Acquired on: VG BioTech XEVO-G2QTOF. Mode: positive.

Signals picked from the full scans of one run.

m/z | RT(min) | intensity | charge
465.387 | 10.88 | 4.1e2 | -
259.175 | 10.88 | 3.6e2 | -
600.472 | 10.89 | 9.5e2 | -
279.094 | 10.89 | 8.8e2 | -
282.278 | 10.89 | 7.7e2 | -
655.290 | 10.89 | 5.4e2 | -
377.337 | 10.89 | 4.7e2 | -
509.408 | 10.89 | 4.3e2 | -
577.378 | 10.89 | 4.7e2 | -
283.205 | 10.89 | 4.2e2 | -
554.447 | 10.89 | 3.6e2 | -
583.443 | 10.89 | 3.4e2 | -
557.447 | 10.89 | 4.4e2 | -
336.322 | 10.89 | 3.7e2 | -
584.468 | 10.89 | 6.2e2 | -
780.549 | 10.89 | 3.7e2 | -
255.230 | 10.89 | 3.4e2 | -
539.412 | 10.89 | 3.9e2 | -
338.341 | 10.89 | 3.6e2 | -
280.259 | 10.90 | 6.5e2 | -
267.267 | 10.90 | 6.2e2 | -
527.440 | 10.90 | 3.4e2 | -
614.499 | 10.90 | 4.8e2 | -
679.426 | 10.90 | 4.4e2 | -
614.481 | 10.90 | 8.0e2 | -
509.398 | 10.90 | 4.5e2 | -
591.379 | 10.90 | 4.0e2 | -
615.492 | 10.90 | 3.9e2 | -
577.375 | 10.90 | 5.8e2 | -
495.391 | 10.90 | 3.7e2 | -
601.468 | 10.90 | 3.5e2 | -
540.448 | 10.90 | 9.5e2 | 1
282.280 | 10.90 | 8.9e2 | -
190.956 | 10.90 | 4.3e2 | -
533.339 | 10.91 | 5.1e2 | 1
465.391 | 10.91 | 4.8e2 | -
495.384 | 10.91 | 4.6e2 | -
149.023 | 10.91 | 3.5e2 | -
525.408 | 10.93 | 7.2e2 | -
591.389 | 10.93 | 6.4e2 | 1
171.150 | 10.93 | 5.8e2 | -
259.170 | 10.93 | 5.6e2 | -
756.554 | 10.93 | 5.3e2 | -
527.425 | 10.93 | 5.0e2 | -
315.194 | 10.93 | 3.9e2 | -
487.352 | 10.93 | 3.6e2 | -
473.350 | 10.93 | 3.6e2 | -
483.416 | 10.93 | 3.5e2 | -
616.415 | 10.93 | 1.0e3 | -
163.112 | 10.93 | 9.6e2 | -
409.371 | 10.93 | 9.2e2 | -
617.416 | 10.93 | 8.9e2 | -
489.315 | 10.93 | 8.8e2 | 1
408.340 | 10.93 | 7.9e2 | -
503.336 | 10.93 | 7.5e2 | -
547.359 | 10.93 | 6.8e2 | -
633.416 | 10.93 | 6.4e2 | -
509.411 | 10.93 | 5.7e2 | -
618.429 | 10.93 | 4.2e2 | -
466.377 | 10.93 | 4.0e2 | -
633.407 | 10.93 | 8.1e2 | -
435.292 | 10.93 | 8.0e2 | -
401.267 | 10.93 | 7.7e2 | -
151.097 | 10.93 | 5.0e2 | -
242.252 | 10.93 | 4.7e2 | -
195.121 | 10.93 | 4.1e2 | -
503.324 | 10.93 | 4.0e2 | -
497.417 | 10.93 | 3.9e2 | -
679.450 | 10.93 | 3.6e2 | -
445.290 | 10.93 | 8.5e2 | -
317.210 | 10.93 | 5.3e2 | -
511.432 | 10.93 | 4.7e2 | -
406.300 | 10.93 | 4.7e2 | -
547.352 | 10.93 | 3.7e2 | -
526.441 | 10.94 | 7.1e2 | -
467.421 | 10.94 | 6.3e2 | -
147.930 | 10.94 | 5.4e2 | -
320.284 | 10.94 | 4.6e2 | -
283.256 | 10.94 | 3.7e2 | -
482.415 | 10.94 | 8.7e2 | -
195.124 | 10.94 | 6.0e2 | -
601.414 | 10.94 | 4.7e2 | -
357.240 | 10.94 | 7.2e2 | -
341.209 | 10.94 | 4.5e2 | -
649.418 | 10.94 | 3.5e2 | -
251.050 | 10.94 | 6.2e2 | -
361.242 | 10.94 | 6.2e2 | -
263.242 | 10.94 | 6.0e2 | -
88.077 | 10.94 | 3.5e2 | -
251.047 | 10.94 | 6.5e2 | -
591.400 | 10.94 | 5.5e2 | -
338.343 | 10.94 | 5.2e2 | -
547.369 | 10.94 | 4.3e2 | -
381.232 | 10.94 | 3.8e2 | -
702.539 | 10.94 | 4.6e2 | -
364.339 | 10.95 | 7.8e2 | -
371.099 | 10.95 | 5.3e2 | -
598.487 | 10.95 | 5.1e2 | -
424.358 | 10.95 | 4.4e2 | -
188.958 | 10.95 | 7.3e2 | -
658.513 | 10.95 | 6.6e2 | -
415.279 | 10.95 | 4.5e2 | -
408.376 | 10.95 | 9.8e2 | -
279.093 | 10.95 | 8.6e2 | -
554.453 | 10.95 | 7.7e2 | -
333.303 | 10.95 | 6.3e2 | -
554.475 | 10.95 | 5.5e2 | -
223.064 | 10.95 | 4.8e2 | -
382.244 | 10.96 | 3.7e2 | -
196.063 | 10.96 | 5.6e2 | -
642.514 | 10.96 | 4.4e2 | -
191.180 | 10.96 | 7.2e2 | -
598.498 | 10.96 | 6.1e2 | -
267.269 | 10.96 | 9.4e2 | -
333.295 | 10.96 | 4.6e2 | -
337.275 | 10.96 | 3.8e2 | -
571.461 | 10.96 | 5.2e2 | 1
591.373 | 10.96 | 4.6e2 | -
281.250 | 10.97 | 4.2e2 | -
282.284 | 10.97 | 6.2e2 | -
182.123 | 10.97 | 4.1e2 | -
548.367 | 10.97 | 3.8e2 | -
509.404 | 10.97 | 9.1e2 | -
435.295 | 10.97 | 4.4e2 | -
435.284 | 10.97 | 8.5e2 | -
598.489 | 10.97 | 7.0e2 | -
555.478 | 10.97 | 3.5e2 | -
280.263 | 10.97 | 6.2e2 | -
195.125 | 10.97 | 3.9e2 | -
487.372 | 10.97 | 3.7e2 | -
511.436 | 10.98 | 9.9e2 | -
352.320 | 10.98 | 8.7e2 | -
279.231 | 10.98 | 5.5e2 | -
597.401 | 10.98 | 5.1e2 | -
338.342 | 10.98 | 5.0e2 | -
592.386 | 10.98 | 4.6e2 | -
649.412 | 10.98 | 4.5e2 | -
417.285 | 10.98 | 4.3e2 | -
315.195 | 10.98 | 9.1e2 | -
383.257 | 10.98 | 7.4e2 | -
190.957 | 10.98 | 7.2e2 | -
417.274 | 10.98 | 6.1e2 | -
125.060 | 10.98 | 4.6e2 | -
182.127 | 10.98 | 4.8e2 | -
199.112 | 10.98 | 3.6e2 | -
382.247 | 10.98 | 7.0e2 | -
527.431 | 10.98 | 6.0e2 | -
571.457 | 10.98 | 5.7e2 | -
487.354 | 10.98 | 4.6e2 | -
483.403 | 10.98 | 6.3e2 | -
548.358 | 10.98 | 5.3e2 | -
511.448 | 10.98 | 5.1e2 | -
316.201 | 10.98 | 4.3e2 | -
619.434 | 10.99 | 8.1e2 | -
443.335 | 10.99 | 5.7e2 | -
333.300 | 10.99 | 4.5e2 | -
239.147 | 10.99 | 4.1e2 | -
483.408 | 10.99 | 9.5e2 | -
378.270 | 10.99 | 7.1e2 | -
602.428 | 10.99 | 4.1e2 | -
632.412 | 10.99 | 3.8e2 | -
422.356 | 10.99 | 1.0e3 | -
591.403 | 10.99 | 4.9e2 | -
383.265 | 10.99 | 4.2e2 | -
672.429 | 10.99 | 4.1e2 | -
291.197 | 10.99 | 3.5e2 | -
317.212 | 10.99 | 7.3e2 | -
299.201 | 10.99 | 7.1e2 | -
655.372 | 10.99 | 7.0e2 | 1
649.407 | 10.99 | 6.0e2 | -
379.267 | 10.99 | 4.3e2 | -
671.374 | 10.99 | 4.1e2 | -
365.247 | 10.99 | 4.0e2 | -
170.096 | 10.99 | 3.8e2 | -
587.412 | 10.99 | 9.5e2 | -
267.270 | 10.99 | 8.1e2 | -
631.410 | 10.99 | 5.6e2 | -
460.304 | 10.99 | 4.3e2 | -
197.133 | 10.99 | 3.5e2 | -
587.403 | 11.00 | 6.9e2 | -
221.156 | 11.00 | 6.2e2 | -
504.331 | 11.00 | 5.8e2 | -
363.238 | 11.00 | 4.8e2 | -
207.141 | 11.00 | 5.2e2 | -
461.311 | 11.00 | 3.9e2 | -
221.152 | 11.00 | 6.2e2 | -
655.363 | 11.00 | 6.0e2 | -
663.407 | 11.00 | 5.7e2 | -
289.181 | 11.00 | 5.5e2 | -
395.258 | 11.00 | 4.2e2 | -
548.363 | 11.00 | 3.5e2 | -
631.398 | 11.00 | 8.2e2 | 1
317.208 | 11.00 | 6.8e2 | -
679.434 | 11.00 | 5.7e2 | -
379.262 | 11.00 | 5.1e2 | -
407.259 | 11.00 | 4.8e2 | -
378.356 | 11.00 | 4.5e2 | -
333.298 | 11.01 | 6.5e2 | -
407.253 | 11.01 | 5.1e2 | -
363.233 | 11.01 | 4.4e2 | -
399.309 | 11.01 | 4.3e2 | -
337.274 | 11.01 | 4.2e2 | -
371.260 | 11.01 | 4.6e2 | -
634.412 | 11.01 | 3.9e2 | -
157.100 | 11.01 | 3.4e2 | -
483.397 | 11.01 | 4.4e2 | -
399.258 | 11.01 | 3.7e2 | -
283.260 | 11.01 | 7.1e2 | -
283.266 | 11.01 | 6.9e2 | -
378.328 | 11.01 | 5.8e2 | -
422.351 | 11.01 | 4.9e2 | -
289.176 | 11.01 | 4.9e2 | -
555.463 | 11.01 | 3.4e2 | 1
511.438 | 11.02 | 8.2e2 | -
423.390 | 11.02 | 8.0e2 | -
149.931 | 11.02 | 7.6e2 | -
460.315 | 11.02 | 5.1e2 | -
557.101 | 11.02 | 3.9e2 | -
263.236 | 11.02 | 8.1e2 | -
203.105 | 11.02 | 6.0e2 | -
504.339 | 11.02 | 4.7e2 | -
315.200 | 11.02 | 4.5e2 | -
167.084 | 11.02 | 9.4e2 | -
653.260 | 11.02 | 4.6e2 | 1
102.128 | 11.02 | 4.0e2 | -
656.278 | 11.02 | 5.1e2 | -
190.963 | 11.02 | 4.6e2 | -
537.166 | 11.02 | 4.1e2 | -
232.141 | 11.03 | 9.2e2 | -
379.261 | 11.03 | 7.5e2 | -
163.109 | 11.03 | 5.4e2 | -
448.309 | 11.03 | 3.9e2 | -
431.288 | 11.03 | 7.8e2 | -
614.485 | 11.03 | 7.7e2 | -
635.418 | 11.03 | 6.6e2 | -
289.180 | 11.03 | 3.4e2 | -
379.268 | 11.03 | 8.1e2 | 1
591.387 | 11.03 | 8.0e2 | -
637.303 | 11.03 | 7.4e2 | -
146.981 | 11.03 | 6.4e2 | -
175.077 | 11.03 | 5.5e2 | -
635.400 | 11.03 | 4.5e2 | -
267.268 | 11.04 | 5.5e2 | -
655.267 | 11.04 | 5.2e2 | 1
716.554 | 11.04 | 3.8e2 | 1
547.356 | 11.04 | 8.6e2 | -
381.240 | 11.04 | 8.5e2 | -
157.101 | 11.04 | 7.7e2 | -
536.169 | 11.04 | 7.2e2 | -
637.317 | 11.04 | 4.1e2 | -
445.308 | 11.04 | 4.7e2 | -
462.322 | 11.04 | 3.5e2 | 1
203.108 | 11.04 | 9.2e2 | -
283.263 | 11.04 | 6.2e2 | -
130.071 | 11.04 | 4.2e2 | -
631.387 | 11.04 | 3.5e2 | -
392.278 | 11.04 | 5.2e2 | -
548.365 | 11.04 | 5.1e2 | -
636.419 | 11.04 | 3.9e2 | -
384.223 | 11.05 | 8.1e2 | -
638.304 | 11.05 | 3.9e2 | -
102.091 | 11.05 | 3.5e2 | -
509.401 | 11.05 | 3.9e2 | -
570.451 | 11.05 | 8.8e2 | -
261.181 | 11.05 | 5.2e2 | -
282.279 | 11.05 | 4.0e2 | -
431.294 | 11.05 | 3.6e2 | -
188.958 | 11.05 | 8.9e2 | -
261.177 | 11.05 | 5.1e2 | -
279.095 | 11.05 | 9.8e2 | -
554.464 | 11.05 | 9.5e2 | 1
196.065 | 11.05 | 6.7e2 | -
167.086 | 11.05 | 4.6e2 | -
408.300 | 11.06 | 9.1e2 | -
171.151 | 11.06 | 7.1e2 | -
467.419 | 11.06 | 4.7e2 | -
407.256 | 11.06 | 3.5e2 | -
547.361 | 11.06 | 1.0e3 | -
382.241 | 11.06 | 4.0e2 | -
338.337 | 11.06 | 8.2e2 | -
483.406 | 11.06 | 3.9e2 | -
558.094 | 11.06 | 3.8e2 | -
415.281 | 11.06 | 9.5e2 | -
591.371 | 11.06 | 3.4e2 | -
526.439 | 11.06 | 9.4e2 | 1
305.171 | 11.06 | 5.2e2 | -
163.107 | 11.06 | 3.7e2 | -
283.267 | 11.06 | 6.8e2 | -
614.490 | 11.06 | 3.7e2 | -
536.164 | 11.07 | 8.7e2 | -
363.240 | 11.07 | 5.8e2 | -
423.393 | 11.07 | 3.4e2 | -
381.239 | 11.07 | 9.3e2 | -
196.062 | 11.07 | 6.6e2 | -
443.335 | 11.07 | 5.3e2 | -
598.487 | 11.07 | 3.7e2 | -
621.277 | 11.07 | 3.4e2 | 1
554.453 | 11.07 | 6.2e2 | -
557.094 | 11.07 | 5.7e2 | -
378.332 | 11.07 | 4.5e2 | -
299.198 | 11.07 | 3.7e2 | -
460.301 | 11.07 | 3.5e2 | -
85.076 | 11.07 | 5.1e2 | -
146.983 | 11.07 | 4.2e2 | -
557.085 | 11.07 | 3.7e2 | -
443.327 | 11.07 | 3.7e2 | -
465.374 | 11.08 | 7.0e2 | -
339.341 | 11.08 | 4.8e2 | -
531.324 | 11.08 | 5.1e2 | -
286.216 | 11.08 | 4.2e2 | -
537.171 | 11.08 | 3.6e2 | -
510.395 | 11.08 | 3.5e2 | -
504.337 | 11.08 | 4.9e2 | -
495.422 | 11.08 | 4.2e2 | -
431.288 | 11.08 | 3.7e2 | -
415.284 | 11.08 | 7.3e2 | -
449.350 | 11.08 | 6.2e2 | -
621.266 | 11.08 | 4.1e2 | -
401.200 | 11.08 | 8.6e2 | -
231.098 | 11.08 | 7.9e2 | -
538.433 | 11.08 | 5.7e2 | 1
384.222 | 11.08 | 3.6e2 | -
495.402 | 11.08 | 3.6e2 | -
614.476 | 11.09 | 3.7e2 | -
487.300 | 11.09 | 9.9e2 | 1
381.243 | 11.09 | 6.5e2 | -
466.371 | 11.09 | 6.0e2 | -
427.297 | 11.09 | 5.3e2 | -
658.508 | 11.09 | 4.4e2 | -
171.152 | 11.09 | 4.1e2 | -
328.267 | 11.09 | 6.5e2 | -
406.348 | 11.09 | 6.3e2 | -
286.219 | 11.09 | 3.8e2 | -
503.344 | 11.09 | 4.9e2 | -
231.139 | 11.10 | 6.0e2 | -
399.253 | 11.10 | 5.7e2 | -
146.981 | 11.10 | 5.3e2 | -
427.304 | 11.10 | 4.6e2 | -
339.346 | 11.10 | 4.2e2 | -
170.099 | 11.10 | 3.5e2 | -
383.219 | 11.10 | 9.7e2 | -
188.955 | 11.10 | 8.2e2 | -
616.398 | 11.10 | 7.9e2 | -
203.109 | 11.10 | 7.0e2 | -
236.151 | 11.10 | 5.9e2 | -
405.326 | 11.10 | 5.6e2 | -
315.192 | 11.10 | 4.7e2 | -
482.409 | 11.10 | 4.5e2 | -
264.143 | 11.10 | 3.4e2 | -
188.959 | 11.11 | 8.4e2 | -
526.436 | 11.11 | 6.4e2 | -
445.301 | 11.11 | 3.4e2 | -
288.167 | 11.11 | 3.4e2 | -
157.101 | 11.11 | 7.4e2 | -
401.197 | 11.11 | 8.5e2 | -
482.402 | 11.11 | 4.9e2 | -
801.445 | 11.11 | 4.6e2 | -
761.481 | 11.11 | 3.4e2 | -
459.317 | 11.11 | 3.6e2 | -
614.485 | 11.11 | 3.4e2 | -
799.436 | 11.12 | 9.1e2 | -
281.153 | 11.12 | 5.9e2 | -
85.077 | 11.12 | 5.0e2 | -
526.426 | 11.12 | 4.7e2 | 1
450.377 | 11.12 | 4.3e2 | -
203.105 | 11.12 | 8.6e2 | -
616.392 | 11.12 | 4.0e2 | 1
171.149 | 11.12 | 5.1e2 | -
131.085 | 11.12 | 4.5e2 | -
635.417 | 11.12 | 3.6e2 | 1
799.456 | 11.12 | 4.9e2 | -
800.444 | 11.12 | 4.5e2 | -
554.465 | 11.12 | 4.0e2 | -
581.406 | 11.12 | 3.8e2 | -
616.415 | 11.12 | 7.3e2 | -
376.173 | 11.12 | 5.0e2 | -
363.244 | 11.12 | 4.4e2 | -
600.396 | 11.12 | 4.2e2 | -
570.460 | 11.12 | 3.7e2 | -
526.434 | 11.13 | 5.1e2 | -
806.534 | 11.13 | 3.5e2 | -
570.451 | 11.13 | 3.5e2 | -
260.173 | 11.13 | 9.2e2 | -
102.127 | 11.13 | 6.4e2 | -
181.121 | 11.13 | 5.9e2 | -
581.422 | 11.13 | 4.5e2 | 1
383.211 | 11.13 | 3.4e2 | -
510.429 | 11.13 | 7.8e2 | -
338.342 | 11.13 | 5.3e2 | -
337.226 | 11.13 | 7.4e2 | -
503.334 | 11.13 | 6.4e2 | 1
285.220 | 11.13 | 5.3e2 | -
799.446 | 11.13 | 5.2e2 | -
465.377 | 11.13 | 4.5e2 | -
600.416 | 11.14 | 7.7e2 | -
207.115 | 11.14 | 3.8e2 | -
467.415 | 11.14 | 3.6e2 | -
609.266 | 11.14 | 3.4e2 | 1
188.958 | 11.14 | 9.2e2 | -
661.409 | 11.14 | 5.4e2 | 1
